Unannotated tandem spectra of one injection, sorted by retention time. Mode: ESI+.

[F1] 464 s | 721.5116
721.512 100
719.493 1

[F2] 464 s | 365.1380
365.138 100
243.098 10
159.119 7
105.037 5
142.941 5
89.061 5

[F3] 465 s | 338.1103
338.110 100
158.997 53
98.976 52
116.989 35
177.009 28
134.997 21
95.085 19
195.020 17
159.120 15

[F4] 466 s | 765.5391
765.539 100
763.511 1
762.508 1

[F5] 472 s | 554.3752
554.375 100
551.371 2
552.367 1
133.086 1
89.060 1
447.297 1
117.091 1
551.863 1

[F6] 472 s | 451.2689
451.270 100
395.206 11
89.060 11
133.086 11
448.319 6
449.312 6
135.117 5
151.082 5
435.371 5
177.110 4
383.340 4
197.126 4
369.302 4
239.149 3
189.167 3
435.338 3
85.101 3
425.345 3
396.201 3
195.127 3

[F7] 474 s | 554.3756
554.376 100
551.375 3
552.369 2
551.870 1
133.087 1
327.203 1
89.060 1
117.091 1
331.213 1
175.134 1
177.113 1

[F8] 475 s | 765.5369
765.537 100
449.304 11
450.308 4
763.505 1
762.498 1
133.085 1
337.110 1
451.308 1

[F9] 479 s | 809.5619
809.562 100
495.260 13
337.106 12
807.540 7
449.303 7
806.570 7
806.523 6
805.555 4
365.138 3
383.315 3
338.105 3
133.085 3
496.266 3
806.001 2
450.310 2
807.003 2
494.337 2
89.062 2
465.334 2
439.199 2
497.258 2
493.336 1

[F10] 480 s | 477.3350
477.336 100
307.110 11
363.171 7
251.049 7
475.316 4
252.055 2
308.115 2
364.177 2
474.319 1
475.819 1
423.201 1
424.208 1
133.085 1
475.251 1
415.368 1

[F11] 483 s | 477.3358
477.336 100
307.112 7
363.174 6
251.047 5
475.305 4
475.337 4
474.325 2
135.119 1
364.180 1
308.113 1
133.086 1
419.241 1
475.813 1

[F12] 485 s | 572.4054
337.105 100
569.397 60
261.111 40
117.092 28
570.397 23
365.137 22
570.364 21
389.249 19
447.292 18
175.133 16
563.384 15
569.875 14
505.328 14
255.154 10
338.109 10
313.203 10
506.340 9
569.314 9
331.210 9
233.177 8
429.285 7
521.280 6

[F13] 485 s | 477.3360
477.334 100
307.110 19
363.175 19
475.342 16
475.307 14
251.050 12
364.177 6
474.310 5
133.086 4
109.104 3

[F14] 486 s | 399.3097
399.308 100
397.296 18
105.033 4
383.338 4

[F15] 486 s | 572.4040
569.394 100
337.106 90
261.110 70
389.253 45
447.293 43
117.092 33
563.378 32
505.339 27
569.871 25
570.402 25
313.198 23
365.138 21
255.156 16
233.174 16
429.287 15
371.242 15
564.378 14
338.110 13
331.211 13
487.327 12
175.131 12
87.043 11

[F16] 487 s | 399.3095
399.309 100
397.295 17
337.106 4
383.332 3
215.019 3

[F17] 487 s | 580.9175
117.091 100
577.870 95
154.159 88
175.133 87
577.372 81
267.158 80
579.360 61
563.375 61
447.293 48
578.372 47
505.343 41
578.874 36
337.105 36
389.245 36
331.212 33
313.204 31
233.176 26
338.111 26
578.668 25
578.495 24

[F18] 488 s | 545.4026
545.404 100
337.106 10
543.386 8
338.115 2
542.373 2
479.353 1
233.081 1
542.474 1

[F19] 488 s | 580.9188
262.997 100
577.880 68
578.380 61
577.378 60
579.371 50
180.993 49
337.105 43
267.156 40
154.160 37
175.134 36
389.254 32
117.093 31
390.257 30
313.194 29
235.002 25
578.872 23
447.301 23
563.379 23
371.242 20
331.204 19
505.342 19
237.054 19

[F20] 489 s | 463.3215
463.320 100
461.326 67
460.359 7

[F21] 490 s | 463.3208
463.321 100
461.326 66
460.361 3

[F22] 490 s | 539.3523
539.351 100
497.288 9
536.406 7
537.393 7
536.479 7
537.338 6
516.348 5
516.845 4
103.074 4
499.333 3
536.340 3
537.491 3
479.320 3
337.106 2
536.627 2
147.100 2

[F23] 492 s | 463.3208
463.320 100
461.324 23
165.092 3
460.350 2
427.372 2

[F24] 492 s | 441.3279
441.322 100
423.328 15
439.320 12
424.327 6
95.085 5
340.278 5

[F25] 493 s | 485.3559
485.351 100
483.368 11
482.284 10
483.290 4
441.342 2

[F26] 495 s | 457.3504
457.352 100
455.243 25
455.338 11
142.941 4
199.023 4

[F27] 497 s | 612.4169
612.417 100
609.415 5
609.912 3
609.340 2
610.414 2
317.173 1
609.843 1
269.136 1
315.099 1
179.066 1
561.240 1
117.090 1
175.136 1
610.338 1

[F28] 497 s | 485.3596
483.353 100
342.888 25
443.313 23

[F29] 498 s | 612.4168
612.417 100
609.408 2
609.913 2
117.090 1
609.345 1
610.399 1
315.100 1
610.916 1
269.136 1
275.031 1
175.131 1
610.348 1

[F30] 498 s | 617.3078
617.308 100
540.006 58
613.922 56
614.430 53
615.439 32
315.097 28
558.021 26
613.419 22
269.135 20
477.990 19
179.069 16
561.248 15
393.967 14
475.997 14
259.036 12
389.171 11
455.990 11
543.246 9
413.981 9
614.926 7
317.173 7
333.106 7

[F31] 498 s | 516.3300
516.331 100
513.343 43
514.347 22
309.278 11
477.339 8
475.313 7
514.665 6
133.100 6

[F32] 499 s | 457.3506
457.353 100
455.344 16
455.250 12
147.118 5
142.938 4
135.116 4

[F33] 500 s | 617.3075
617.309 100
613.921 53
614.427 34
540.008 34
315.098 26
615.440 20
269.137 19
613.420 16
259.034 12
558.015 12
561.249 11
477.988 10
389.171 10
179.067 8
455.986 8
543.237 8
167.067 6
475.990 6
612.920 6
487.174 6
316.102 6
351.960 5

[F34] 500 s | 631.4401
631.439 100
629.458 22
628.413 11
628.909 6
627.921 2
629.339 1
305.152 1
367.197 1
598.413 1
629.912 1
288.925 1
628.568 1
505.337 1
582.886 1
629.243 1
133.084 1

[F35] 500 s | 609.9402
607.415 100
608.400 83
117.091 48
447.291 44
175.133 36
505.338 36
313.198 34
389.251 33
331.213 30
209.059 29
115.086 28
283.267 23
606.407 22
284.270 20
563.379 19
506.339 16

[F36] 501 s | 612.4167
612.418 100
609.410 1
609.911 1
609.336 1
610.411 1
389.250 1
269.135 1

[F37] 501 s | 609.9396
606.902 100
607.419 99
608.406 91
606.403 72
389.250 60
117.091 55
175.133 53
505.334 42
283.263 37
447.292 36
607.349 36
209.059 32
337.101 31
607.905 29
563.374 29
265.120 29
186.125 29
417.234 26
331.214 22
327.227 20

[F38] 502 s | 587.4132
587.414 100
585.435 16
584.397 5
535.301 4
583.887 2
411.363 2
379.209 1
533.242 1
397.218 1
398.227 1
553.323 1
558.025 1

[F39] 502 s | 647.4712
647.473 100
337.106 85
612.415 22
612.918 12
645.441 7
338.107 6
613.420 5

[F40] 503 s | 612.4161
612.417 100
609.412 1
610.415 1
609.911 1
609.341 1
447.289 1
117.091 1

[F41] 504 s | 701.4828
701.483 100
699.468 1
365.136 1
310.281 1
698.478 1

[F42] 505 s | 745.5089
745.510 100
743.519 3
309.275 1
742.518 1
742.986 1
743.994 1
431.289 1

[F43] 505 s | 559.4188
559.420 100
557.375 3
519.307 2
261.146 1
515.323 1
382.827 1
240.919 1
87.043 1
556.386 1
489.310 1

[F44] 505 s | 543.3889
543.390 100
541.408 11
540.364 7
540.865 5
337.108 4
541.361 4
477.341 1
503.281 1
505.282 1
287.144 1
541.874 1

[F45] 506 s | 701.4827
701.484 100
699.461 2
698.418 1
337.107 1
365.134 1
310.281 1
311.284 1
699.948 1
699.390 1

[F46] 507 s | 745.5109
745.509 100
743.490 1
743.522 1
741.990 1
309.279 1
743.423 1

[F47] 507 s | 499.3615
499.363 100
497.375 12
497.330 9
158.963 3
322.866 3
496.472 3
496.334 3
261.111 2
226.949 2
497.277 2
243.120 2

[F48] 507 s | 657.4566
657.456 100
655.433 2
611.408 1
655.927 1
611.908 1
653.931 1
654.447 1
654.379 1
338.107 1

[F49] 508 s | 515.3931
515.393 100
477.335 2
513.364 2
495.343 1
476.323 1
478.334 1
475.326 1
177.114 1

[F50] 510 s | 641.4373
641.437 100
639.435 2
639.392 2
305.156 2
325.198 2
638.521 2
337.107 2
638.413 2
639.915 1
611.403 1
117.090 1
338.109 1
637.906 1
563.370 1
326.204 1
639.526 1
472.270 1
637.523 1
638.923 1

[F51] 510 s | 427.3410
427.340 100
424.488 13
425.494 5
90.977 4
161.132 3
105.036 3
342.842 2
220.935 2

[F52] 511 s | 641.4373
641.438 100
325.201 1
639.439 1
638.424 1
638.528 1
117.091 1
337.102 1
305.160 1
175.133 1
638.926 1
639.890 1

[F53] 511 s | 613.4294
613.430 100
611.408 19
611.908 13
610.402 1
561.868 1

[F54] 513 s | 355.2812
355.283 100
354.410 33
355.412 13
355.228 3

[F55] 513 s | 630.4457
627.424 100
117.091 88
389.249 83
447.296 59
505.336 55
621.419 53
175.132 52
233.175 50
628.450 45
563.376 40
331.207 38
597.393 36
157.104 31
627.928 30
313.199 25
371.239 24
597.888 23
506.337 23
628.507 22
226.955 21
448.297 21
598.393 18

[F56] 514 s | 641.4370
641.437 100
117.092 1
325.200 1
447.290 1

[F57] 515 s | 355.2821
355.283 100
240.922 6
222.905 5
130.162 5

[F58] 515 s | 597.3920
597.392 100
574.392 5
261.131 4
574.892 4
595.414 3
595.361 2
594.382 2
545.369 2
594.895 2
575.397 2
87.044 2
561.376 1
594.518 1
595.519 1
337.105 1
545.884 1
133.087 1
563.374 1
575.904 1
259.117 1
516.341 1

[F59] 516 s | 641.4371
641.438 100
305.155 1
447.289 1
117.093 1
389.253 1
325.198 1
638.422 1
639.431 1
505.336 1

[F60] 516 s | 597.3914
597.392 100
574.394 5
574.892 5
261.130 4
595.412 3
594.384 2
575.390 2
594.901 2
594.514 1
595.503 1
87.044 1
576.575 1
593.876 1
546.377 1
262.133 1
561.386 1
337.103 1

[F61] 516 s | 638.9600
637.412 100
303.140 77
325.199 69
389.253 67
117.091 66
447.292 65
233.174 63
636.409 61
175.134 61
563.376 58
337.108 58
330.251 55
635.436 48
637.354 45
505.336 42
313.199 42
331.206 37
621.415 36
186.125 29
305.157 29
506.341 28

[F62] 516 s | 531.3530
531.358 100
529.408 16
142.159 11
529.356 10
362.188 5
362.696 3
528.395 3
177.118 3
528.351 3

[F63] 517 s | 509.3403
509.338 100
467.352 24
507.472 14
506.476 13
468.350 8
507.364 5
507.328 5
465.341 5
340.178 4
173.080 4
365.157 3

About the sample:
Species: Homo sapiens
Mass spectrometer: impact
Study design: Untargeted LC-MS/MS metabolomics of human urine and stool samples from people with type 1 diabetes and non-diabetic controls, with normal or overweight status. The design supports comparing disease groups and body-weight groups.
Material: Urine
Method: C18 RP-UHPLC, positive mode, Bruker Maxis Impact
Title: SEED - Disease-associated microbial species, for disease diagnosis and preventionof Type I diabetes
